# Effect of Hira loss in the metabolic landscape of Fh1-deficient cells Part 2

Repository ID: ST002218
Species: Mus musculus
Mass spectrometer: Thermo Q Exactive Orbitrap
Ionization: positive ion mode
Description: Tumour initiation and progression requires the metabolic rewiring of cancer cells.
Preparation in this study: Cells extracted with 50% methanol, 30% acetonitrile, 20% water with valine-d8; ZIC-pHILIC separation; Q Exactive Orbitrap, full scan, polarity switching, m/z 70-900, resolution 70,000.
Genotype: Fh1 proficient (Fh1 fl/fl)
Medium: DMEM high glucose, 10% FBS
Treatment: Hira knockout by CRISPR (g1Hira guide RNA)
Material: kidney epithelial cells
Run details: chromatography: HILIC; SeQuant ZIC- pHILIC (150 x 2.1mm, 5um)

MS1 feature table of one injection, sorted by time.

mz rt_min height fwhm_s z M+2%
182.014 7.36 1.0e5 5 - -
264.124 7.36 1.0e5 35 - -
565.361 7.36 1.0e5 15 - -
251.140 7.36 9.8e4 15 - -
144.063 7.36 9.2e4 11 - -
128.071 7.39 9.2e5 12 - -
212.066 7.39 3.0e5 7 - -
246.133 7.39 1.5e5 16 - -
189.123 7.39 1.4e5 31 - -
198.112 7.39 1.3e5 24 - -
262.144 7.39 1.3e5 20 - -
310.130 7.39 1.2e5 12 - -
277.199 7.39 1.2e5 22 - -
203.053 7.41 5.6e5 20 - -
257.149 7.41 4.1e5 60 - -
212.081 7.41 3.6e5 30 - -
158.081 7.41 2.8e5 51 - -
198.097 7.41 2.7e5 19 - -
248.124 7.41 1.8e5 40 - -
305.159 7.41 1.8e5 29 - -
354.036 7.41 1.4e5 31 - -
163.060 7.41 1.2e5 19 - -
495.091 7.41 1.1e5 12 - -
268.154 7.41 1.0e5 15 - -
79.021 7.43 7.7e5 27 - -
347.170 7.43 3.1e5 41 - -
204.087 7.43 2.5e5 20 - -
148.043 7.43 1.5e5 21 - -
253.179 7.43 1.4e5 21 - -
302.071 7.43 1.1e5 10 - -
259.154 7.43 1.1e5 11 - -
403.232 7.45 8.2e5 67 1 -
180.087 7.45 7.3e5 20 - -
212.127 7.45 3.2e5 31 - -
212.063 7.45 2.7e5 36 - -
122.086 7.45 1.9e5 7 - -
99.055 7.45 1.7e5 51 - -
212.071 7.45 1.6e5 14 - -
123.078 7.45 1.5e5 14 - -
210.113 7.45 1.5e5 12 - -
